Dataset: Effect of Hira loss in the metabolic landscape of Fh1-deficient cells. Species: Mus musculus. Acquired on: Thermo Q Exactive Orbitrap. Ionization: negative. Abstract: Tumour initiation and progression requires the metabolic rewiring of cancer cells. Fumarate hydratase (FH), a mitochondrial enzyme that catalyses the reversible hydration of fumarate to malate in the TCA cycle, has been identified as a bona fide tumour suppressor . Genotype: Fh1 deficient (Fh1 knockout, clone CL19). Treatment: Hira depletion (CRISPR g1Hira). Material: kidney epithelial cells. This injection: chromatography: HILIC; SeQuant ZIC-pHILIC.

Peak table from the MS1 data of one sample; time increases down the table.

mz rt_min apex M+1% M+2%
240.088 8.72 2.9e5 - -
385.117 8.72 2.5e5 - -
296.114 8.72 2.4e5 - -
307.095 8.72 2.3e5 - -
127.077 8.72 2.0e5 - -
397.117 8.72 1.7e5 - -
172.993 8.72 1.7e5 - -
196.029 8.72 1.6e5 - -
449.167 8.72 1.3e5 - -
322.095 8.72 1.2e5 - -
270.099 8.72 1.1e5 - -
586.243 8.72 1.1e5 - -
272.115 8.72 1.1e5 - -
118.019 8.72 1.1e5 - -
74.023 8.72 1.1e5 - -
554.159 8.72 1.1e5 - -
260.095 8.72 9.5e4 - -
508.220 8.72 8.8e4 - -
99.022 8.72 7.7e4 - -
123.902 8.74 6.9e5 - -
134.061 8.74 2.7e5 - -
340.071 8.74 2.0e5 - -
251.166 8.74 1.7e5 - -
185.065 8.74 1.7e5 - -
200.054 8.74 1.6e5 - -
384.105 8.74 1.3e5 - -
379.125 8.74 1.0e5 - -
522.200 8.74 7.8e4 - -
231.088 8.76 1.6e5 - -
177.041 8.76 1.5e5 - -
114.028 8.76 1.4e5 - -
72.993 8.76 1.3e5 - -
275.093 8.76 8.4e4 - -
71.014 8.78 9.5e5 - -
168.050 8.78 7.2e5 - -
85.029 8.78 6.5e5 - -
445.084 8.78 5.2e5 - -
80.965 8.78 3.4e5 - -
382.105 8.78 3.1e5 - -
149.046 8.78 2.7e5 - -
